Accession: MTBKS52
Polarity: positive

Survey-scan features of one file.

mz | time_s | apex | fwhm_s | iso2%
551.529 | 1048 | 3.1e1 | 5 | -
629.568 | 1048 | 3.0e1 | 11 | -
341.266 | 1048 | 2.4e1 | 4 | -
514.521 | 1048 | 2.0e1 | 4 | -
664.659 | 1048 | 4.9e1 | 7 | -
540.549 | 1048 | 4.3e1 | 6 | -
526.533 | 1048 | 4.0e1 | 6 | -
698.222 | 1048 | 3.8e1 | 3 | -
684.616 | 1048 | 2.9e1 | 4 | -
569.585 | 1048 | 1.9e1 | 4 | -
588.541 | 1049 | 4.4e1 | 12 | -
401.290 | 1049 | 4.2e1 | 20 | -
635.613 | 1049 | 4.0e1 | 5 | -
487.365 | 1049 | 3.2e1 | 8 | -
523.491 | 1049 | 2.6e1 | 3 | -
691.690 | 1049 | 1.7e1 | 4 | -
821.573 | 1049 | 4.9e1 | 3 | -
582.595 | 1049 | 4.4e1 | 4 | -
443.330 | 1049 | 3.2e1 | 5 | -
642.582 | 1049 | 3.2e1 | 6 | -
535.492 | 1049 | 3.1e1 | 9 | -
733.554 | 1049 | 3.1e1 | 4 | -
621.425 | 1049 | 2.7e1 | 6 | -
677.663 | 1049 | 2.6e1 | 5 | -
694.700 | 1049 | 2.4e1 | 4 | -
536.508 | 1050 | 5.0e1 | 22 | -
688.670 | 1050 | 3.6e1 | 5 | -
882.500 | 1050 | 3.5e1 | 3 | -
565.542 | 1050 | 3.4e1 | 12 | -
563.521 | 1050 | 3.3e1 | 9 | -
647.633 | 1050 | 3.1e1 | 3 | -
532.470 | 1050 | 2.8e1 | 6 | -
546.496 | 1050 | 3.8e1 | 6 | -
549.504 | 1050 | 3.3e1 | 11 | -
588.533 | 1051 | 4.1e1 | 4 | -
539.524 | 1051 | 3.5e1 | 7 | -
571.473 | 1051 | 2.9e1 | 7 | -
706.702 | 1051 | 2.8e1 | 2 | -
705.511 | 1051 | 2.8e1 | 8 | -
712.667 | 1051 | 2.1e1 | 4 | -
473.347 | 1051 | 1.9e1 | 5 | -
517.449 | 1051 | 1.7e1 | 4 | -
261.135 | 1051 | 1.5e1 | 6 | -
170.097 | 1051 | 1.2e1 | 4 | -
562.527 | 1051 | 4.7e1 | 7 | -
628.564 | 1051 | 4.6e1 | 8 | -
573.498 | 1051 | 3.4e1 | 6 | -
558.477 | 1051 | 2.7e1 | 4 | -
679.666 | 1051 | 2.5e1 | 3 | -
676.667 | 1052 | 4.3e1 | 16 | -
672.637 | 1052 | 3.9e1 | 4 | -
579.547 | 1052 | 3.7e1 | 5 | -
401.282 | 1052 | 3.6e1 | 4 | -
510.480 | 1052 | 3.0e1 | 8 | -
526.538 | 1052 | 2.8e1 | 4 | -
661.634 | 1052 | 2.7e1 | 12 | -
579.556 | 1052 | 4.5e1 | 5 | -
575.523 | 1052 | 3.2e1 | 6 | -
527.402 | 1052 | 1.5e1 | 6 | -
716.701 | 1053 | 2.1e1 | 3 | -
528.423 | 1053 | 1.9e1 | 4 | -
514.540 | 1053 | 1.9e1 | 8 | -
644.612 | 1053 | 4.1e1 | 5 | -
313.233 | 1053 | 4.0e1 | 7 | -
637.637 | 1053 | 3.2e1 | 4 | -
422.375 | 1053 | 1.6e1 | 6 | -
102.127 | 1054 | 4.3e1 | 14 | -
524.510 | 1054 | 3.8e1 | 6 | -
526.529 | 1054 | 3.6e1 | 5 | -
670.614 | 1054 | 2.8e1 | 11 | -
521.482 | 1054 | 2.3e1 | 5 | -
715.665 | 1054 | 1.5e1 | 4 | -
399.311 | 1054 | 3.0e1 | 7 | -
584.606 | 1054 | 2.5e1 | 4 | -
112.086 | 1054 | 2.3e1 | 4 | -
331.205 | 1054 | 2.0e1 | 9 | -
670.594 | 1054 | 1.9e1 | 4 | -
446.316 | 1054 | 1.4e1 | 5 | -
708.497 | 1055 | 3.8e1 | 5 | -
513.398 | 1055 | 2.6e1 | 5 | -
677.473 | 1055 | 2.5e1 | 6 | -
415.295 | 1055 | 1.9e1 | 4 | -
761.578 | 1055 | 1.5e1 | 4 | -
674.650 | 1055 | 4.7e1 | 5 | -
357.263 | 1055 | 4.4e1 | 6 | -
413.271 | 1055 | 3.3e1 | 8 | -
700.655 | 1055 | 2.8e1 | 7 | -
100.113 | 1055 | 2.7e1 | 4 | -
665.659 | 1055 | 2.5e1 | 8 | -
569.571 | 1055 | 1.9e1 | 7 | -
686.649 | 1056 | 3.6e1 | 6 | -
763.534 | 1056 | 2.9e1 | 3 | -
145.987 | 1056 | 2.7e1 | 3 | -
547.501 | 1056 | 2.6e1 | 4 | -
484.384 | 1056 | 1.4e1 | 4 | -
764.541 | 1056 | 2.9e1 | 5 | -
496.475 | 1056 | 2.2e1 | 4 | -
726.671 | 1056 | 1.7e1 | 5 | -
136.020 | 1056 | 1.4e1 | 6 | -
534.486 | 1057 | 3.5e1 | 5 | -
129.992 | 1057 | 3.4e1 | 7 | -
657.599 | 1057 | 2.4e1 | 4 | -
506.460 | 1057 | 2.2e1 | 10 | -
190.988 | 1057 | 1.6e1 | 5 | -
530.843 | 1057 | 1.1e1 | 4 | -
672.633 | 1057 | 4.8e1 | 14 | -
535.487 | 1057 | 2.5e1 | 7 | -
663.666 | 1057 | 2.4e1 | 9 | -
102.090 | 1057 | 2.0e1 | 7 | -
654.695 | 1057 | 1.4e1 | 3 | -
270.981 | 1057 | 1.3e1 | 3 | -
646.614 | 1058 | 4.6e1 | 6 | -
523.498 | 1058 | 2.9e1 | 3 | -
617.573 | 1058 | 2.6e1 | 3 | -
430.914 | 1058 | 2.6e1 | 7 | -
615.540 | 1058 | 2.6e1 | 6 | -
751.494 | 1058 | 2.4e1 | 4 | -
341.264 | 1058 | 2.3e1 | 4 | -
625.636 | 1058 | 2.3e1 | 5 | -
533.349 | 1058 | 1.8e1 | 6 | -
574.523 | 1058 | 4.5e1 | 13 | -
797.515 | 1058 | 3.2e1 | 4 | -
701.401 | 1058 | 2.6e1 | 6 | -
362.922 | 1058 | 2.5e1 | 6 | -
630.587 | 1059 | 4.7e1 | 19 | -
685.428 | 1059 | 3.3e1 | 4 | -
505.444 | 1059 | 1.9e1 | 5 | -
541.427 | 1059 | 1.2e1 | 6 | -
695.723 | 1059 | 1.1e1 | 5 | -
644.596 | 1059 | 4.7e1 | 6 | -
593.576 | 1059 | 4.6e1 | 16 | -
538.519 | 1059 | 4.6e1 | 8 | -
469.920 | 1059 | 2.2e1 | 8 | -
684.617 | 1059 | 2.1e1 | 4 | -
304.972 | 1059 | 1.6e1 | 9 | -
242.925 | 1059 | 1.6e1 | 7 | -
408.354 | 1059 | 1.3e1 | 3 | -
635.632 | 1060 | 3.8e1 | 4 | -
619.597 | 1060 | 3.2e1 | 7 | -
583.586 | 1060 | 3.1e1 | 7 | -
313.238 | 1060 | 2.9e1 | 3 | -
556.576 | 1060 | 2.6e1 | 7 | -
366.322 | 1060 | 2.4e1 | 3 | -
694.701 | 1060 | 2.4e1 | 9 | -
477.397 | 1060 | 1.4e1 | 5 | -
314.235 | 1060 | 1.2e1 | 5 | -
568.569 | 1060 | 5.2e1 | 6 | -
694.500 | 1060 | 3.9e1 | 4 | -
626.549 | 1060 | 2.2e1 | 5 | -
595.590 | 1061 | 3.4e1 | 5 | -
357.257 | 1061 | 3.4e1 | 8 | -
587.525 | 1061 | 2.9e1 | 5 | -
668.595 | 1061 | 2.4e1 | 4 | -
960.549 | 1061 | 1.7e1 | 3 | -
740.665 | 1061 | 1.4e1 | 5 | -
534.495 | 1061 | 3.5e1 | 5 | -
129.987 | 1061 | 3.4e1 | 8 | -
601.528 | 1061 | 3.0e1 | 5 | -
145.986 | 1061 | 2.9e1 | 3 | -
401.289 | 1061 | 2.8e1 | 3 | -
603.550 | 1061 | 2.8e1 | 5 | -
581.572 | 1062 | 3.9e1 | 9 | -
678.682 | 1062 | 3.9e1 | 17 | -
670.616 | 1062 | 3.4e1 | 5 | -
532.460 | 1062 | 2.5e1 | 4 | -
763.509 | 1062 | 2.4e1 | 3 | -
491.423 | 1062 | 1.4e1 | 2 | -
548.504 | 1062 | 4.4e1 | 13 | -
674.652 | 1062 | 4.4e1 | 5 | -
510.505 | 1062 | 3.3e1 | 4 | -
631.575 | 1062 | 3.2e1 | 3 | -
645.621 | 1062 | 2.6e1 | 5 | -
506.457 | 1062 | 2.5e1 | 4 | -
542.562 | 1062 | 1.8e1 | 6 | -
602.553 | 1063 | 5.0e1 | 4 | -
579.559 | 1063 | 3.9e1 | 7 | -
357.265 | 1063 | 3.9e1 | 6 | -
649.638 | 1063 | 3.6e1 | 7 | -
611.620 | 1063 | 2.7e1 | 3 | -
523.492 | 1063 | 2.4e1 | 7 | -
541.547 | 1063 | 2.4e1 | 11 | -
385.290 | 1063 | 2.3e1 | 6 | -
497.461 | 1063 | 2.0e1 | 3 | -
556.584 | 1063 | 1.8e1 | 4 | -
679.466 | 1063 | 1.5e1 | 4 | -
492.453 | 1063 | 1.4e1 | 5 | -
438.393 | 1063 | 1.4e1 | 8 | -
215.128 | 1063 | 1.3e1 | 6 | -
658.620 | 1063 | 3.9e1 | 4 | -
553.545 | 1063 | 3.8e1 | 13 | -
719.532 | 1063 | 3.5e1 | 5 | -
525.507 | 1063 | 3.2e1 | 7 | -
680.693 | 1063 | 3.1e1 | 4 | -
705.511 | 1063 | 2.1e1 | 8 | -
750.499 | 1063 | 1.7e1 | 5 | -
765.530 | 1063 | 1.2e1 | 3 | -
644.602 | 1064 | 4.1e1 | 3 | -
129.991 | 1064 | 2.8e1 | 5 | -
656.586 | 1064 | 2.8e1 | 4 | -
528.413 | 1064 | 2.8e1 | 6 | -
559.493 | 1064 | 2.7e1 | 6 | -
396.332 | 1064 | 1.4e1 | 6 | -
588.538 | 1064 | 4.9e1 | 10 | -
577.544 | 1064 | 3.9e1 | 4 | -
698.631 | 1064 | 3.3e1 | 10 | -
406.320 | 1064 | 2.8e1 | 7 | -
445.316 | 1064 | 2.6e1 | 4 | -
534.489 | 1065 | 3.4e1 | 5 | -
512.510 | 1065 | 3.3e1 | 13 | -
646.624 | 1065 | 5.0e1 | 6 | -
664.663 | 1065 | 4.5e1 | 5 | -
549.506 | 1065 | 4.2e1 | 6 | -
551.531 | 1065 | 3.8e1 | 10 | -
674.640 | 1065 | 3.8e1 | 4 | -
635.620 | 1065 | 3.6e1 | 5 | -
533.462 | 1065 | 3.5e1 | 6 | -
508.476 | 1065 | 3.1e1 | 4 | -
401.281 | 1065 | 2.9e1 | 4 | -
226.957 | 1065 | 2.8e1 | 4 | -
570.472 | 1065 | 2.8e1 | 3 | -
521.472 | 1065 | 2.4e1 | 8 | -
647.499 | 1065 | 1.5e1 | 3 | -
261.138 | 1065 | 1.3e1 | 5 | -
568.580 | 1066 | 5.0e1 | 6 | -
616.573 | 1066 | 4.5e1 | 6 | -
609.614 | 1066 | 3.4e1 | 4 | -
575.521 | 1066 | 3.1e1 | 5 | -
702.683 | 1066 | 2.8e1 | 5 | -
506.465 | 1066 | 2.2e1 | 5 | -
653.672 | 1066 | 2.2e1 | 4 | -
565.533 | 1066 | 4.7e1 | 9 | -
537.503 | 1066 | 3.6e1 | 3 | -
498.494 | 1066 | 2.8e1 | 9 | -
761.570 | 1066 | 2.2e1 | 3 | -
102.093 | 1067 | 1.0e1 | 4 | -
560.506 | 1068 | 4.1e1 | 4 | -
136.021 | 1068 | 1.6e1 | 7 | -
106.087 | 1069 | 5.2e1 | 3 | -
508.825 | 1069 | 5.1e1 | 3 | -
419.798 | 1069 | 4.2e1 | 4 | -
671.602 | 1069 | 2.1e1 | 6 | -
285.894 | 1070 | 3.0e1 | 5 | -
592.638 | 1070 | 4.0e1 | 2 | -
124.961 | 1070 | 3.1e1 | 6 | -
370.837 | 1071 | 4.9e1 | 5 | -
124.956 | 1071 | 3.2e1 | 4 | -
158.003 | 1071 | 4.6e1 | 3 | -
546.659 | 1071 | 2.0e1 | 4 | -
139.469 | 1071 | 1.6e1 | 3 | -
354.834 | 1072 | 4.6e1 | 4 | -
426.761 | 1072 | 2.0e1 | 3 | -
716.532 | 1073 | 8.7e0 | 4 | -
312.814 | 1073 | 3.3e1 | 3 | -
348.784 | 1073 | 2.6e1 | 3 | -
133.929 | 1074 | 4.2e1 | 3 | -
293.859 | 1075 | 2.7e1 | 5 | -
102.012 | 1075 | 1.9e1 | 5 | -
295.855 | 1075 | 1.7e1 | 4 | -
493.740 | 1075 | 1.2e1 | 6 | -
195.993 | 1075 | 1.1e1 | 3 | -
521.706 | 1075 | 1.4e1 | 5 | -
184.991 | 1076 | 4.0e1 | 5 | -
398.761 | 1076 | 1.3e1 | 3 | -
110.520 | 1076 | 4.2e1 | 15 | -
145.931 | 1076 | 3.6e1 | 4 | -
158.005 | 1076 | 3.4e1 | 5 | -
301.887 | 1076 | 2.6e1 | 5 | -
183.986 | 1076 | 2.1e1 | 3 | -
153.002 | 1076 | 2.0e1 | 11 | -
379.786 | 1076 | 9.1e0 | 3 | -
112.520 | 1077 | 1.3e1 | 5 | -
149.956 | 1077 | 5.2e1 | 12 | -
256.891 | 1077 | 3.2e1 | 5 | -
199.987 | 1077 | 3.0e1 | 3 | -
163.989 | 1077 | 2.4e1 | 5 | -
109.527 | 1077 | 7.1e0 | 3 | -
304.887 | 1078 | 4.1e1 | 3 | -
126.964 | 1078 | 3.1e1 | 9 | -
131.969 | 1078 | 2.7e1 | 5 | -
109.019 | 1078 | 1.7e1 | 7 | -
136.459 | 1078 | 1.7e1 | 4 | -
127.459 | 1078 | 1.5e1 | 5 | -
103.960 | 1078 | 8.1e0 | 6 | -
276.896 | 1078 | 2.8e1 | 5 | -
361.798 | 1078 | 1.9e1 | 5 | -
151.952 | 1078 | 1.7e1 | 4 | -
148.474 | 1078 | 1.2e1 | 5 | -
435.725 | 1078 | 9.1e0 | 4 | -
494.797 | 1079 | 3.3e1 | 8 | -
208.421 | 1079 | 1.1e1 | 3 | -
113.013 | 1079 | 1.1e1 | 5 | -
454.790 | 1079 | 1.0e1 | 4 | -
523.705 | 1079 | 9.6e0 | 3 | -
512.820 | 1079 | 3.6e1 | 5 | -
137.989 | 1079 | 3.0e1 | 4 | -
183.987 | 1080 | 3.4e1 | 5 | -
158.001 | 1080 | 2.9e1 | 11 | -
125.471 | 1080 | 1.2e1 | 12 | -
103.955 | 1080 | 1.0e1 | 6 | -
115.970 | 1081 | 3.8e1 | 8 | -
364.789 | 1081 | 1.2e1 | 5 | -
138.959 | 1081 | 9.0e0 | 3 | -
117.934 | 1081 | 1.9e1 | 3 | -
176.973 | 1081 | 1.9e1 | 6 | -
421.798 | 1081 | 1.1e1 | 3 | -
566.685 | 1081 | 8.1e0 | 6 | -
146.977 | 1082 | 2.3e1 | 15 | -
143.039 | 1082 | 1.1e1 | 4 | -
478.710 | 1082 | 8.1e0 | 8 | -
260.877 | 1082 | 3.4e1 | 18 | -
597.638 | 1082 | 1.6e1 | 7 | -
420.786 | 1082 | 1.4e1 | 4 | -
218.871 | 1082 | 1.1e1 | 4 | -
236.946 | 1082 | 9.4e0 | 5 | -
319.798 | 1082 | 8.1e0 | 8 | -
305.899 | 1084 | 2.5e1 | 7 | -
300.896 | 1084 | 2.4e1 | 7 | -
481.726 | 1084 | 1.6e1 | 4 | -
509.715 | 1085 | 3.0e1 | 12 | -
126.970 | 1085 | 2.1e1 | 6 | -
451.795 | 1085 | 1.6e1 | 6 | -
671.629 | 1085 | 1.1e1 | 5 | -
334.786 | 1085 | 1.2e1 | 3 | -
275.896 | 1086 | 3.7e1 | 4 | -
318.793 | 1086 | 2.7e1 | 6 | -
218.874 | 1086 | 1.2e1 | 4 | -
208.937 | 1086 | 1.0e1 | 3 | -
245.857 | 1086 | 6.1e0 | 5 | -
480.712 | 1086 | 3.3e1 | 6 | -
262.859 | 1086 | 2.6e1 | 5 | -
102.012 | 1086 | 1.3e1 | 9 | -
193.926 | 1086 | 1.3e1 | 6 | -
482.724 | 1086 | 1.1e1 | 5 | -
145.931 | 1087 | 2.9e1 | 7 | -
127.457 | 1087 | 1.7e1 | 9 | -
263.870 | 1087 | 3.9e1 | 6 | -
149.955 | 1087 | 2.2e1 | 6 | -
421.802 | 1087 | 9.1e0 | 6 | -
247.953 | 1087 | 9.1e0 | 9 | -
111.020 | 1088 | 4.7e1 | 9 | -
305.892 | 1088 | 2.2e1 | 5 | -
116.973 | 1088 | 8.1e0 | 5 | -
414.752 | 1088 | 7.5e0 | 4 | -
263.865 | 1089 | 4.2e1 | 6 | -
264.879 | 1089 | 1.5e1 | 6 | -
270.894 | 1089 | 1.1e1 | 5 | -
160.982 | 1089 | 9.9e0 | 4 | -
155.970 | 1089 | 9.1e0 | 3 | -
289.882 | 1090 | 1.2e1 | 5 | -
304.895 | 1090 | 2.9e1 | 7 | -
140.960 | 1090 | 2.7e1 | 11 | -
303.880 | 1090 | 2.3e1 | 5 | -
100.509 | 1090 | 2.3e1 | 9 | -
186.428 | 1090 | 8.1e0 | 4 | -
157.997 | 1091 | 1.8e1 | 5 | -
115.967 | 1091 | 4.3e1 | 8 | -
117.961 | 1091 | 1.8e1 | 6 | -
126.967 | 1092 | 2.1e1 | 4 | -
131.974 | 1092 | 1.5e1 | 3 | -
361.795 | 1092 | 1.4e1 | 3 | -
435.708 | 1092 | 8.1e0 | 4 | -
127.454 | 1092 | 7.1e0 | 5 | -
276.895 | 1092 | 2.4e1 | 3 | -
243.896 | 1092 | 7.1e0 | 4 | -
248.861 | 1093 | 2.0e1 | 5 | -
262.859 | 1093 | 1.8e1 | 4 | -
103.959 | 1093 | 1.0e1 | 5 | -
598.642 | 1093 | 7.7e0 | 3 | -
235.869 | 1093 | 1.8e1 | 4 | -
285.899 | 1094 | 1.5e1 | 4 | -
261.877 | 1094 | 1.5e1 | 5 | -
149.952 | 1094 | 1.2e1 | 6 | -
250.861 | 1094 | 6.1e0 | 4 | -
263.868 | 1094 | 4.0e1 | 22 | -
111.018 | 1094 | 3.7e1 | 4 | -
117.935 | 1094 | 2.7e1 | 6 | -
217.862 | 1094 | 1.4e1 | 6 | -
102.017 | 1095 | 1.4e1 | 7 | -
195.915 | 1095 | 6.5e0 | 7 | -
111.022 | 1095 | 3.4e1 | 8 | -
318.789 | 1095 | 2.8e1 | 4 | -
361.788 | 1095 | 1.0e1 | 4 | -
165.447 | 1095 | 8.1e0 | 5 | -
259.890 | 1096 | 3.3e1 | 4 | -
304.887 | 1096 | 2.0e1 | 4 | -
156.969 | 1096 | 1.8e1 | 9 | -
288.894 | 1096 | 1.1e1 | 3 | -
101.969 | 1096 | 7.5e0 | 4 | -
451.759 | 1096 | 7.1e0 | 6 | -
244.871 | 1096 | 2.7e1 | 4 | -
260.885 | 1096 | 1.5e1 | 4 | -
213.888 | 1096 | 7.1e0 | 2 | -
126.970 | 1097 | 1.5e1 | 6 | -
115.965 | 1098 | 3.3e1 | 4 | -
364.775 | 1098 | 8.3e0 | 4 | -
158.001 | 1099 | 1.9e1 | 4 | -
305.898 | 1099 | 1.6e1 | 4 | -
102.015 | 1099 | 1.3e1 | 6 | -
137.965 | 1099 | 1.1e1 | 4 | -
108.962 | 1099 | 8.1e0 | 4 | -
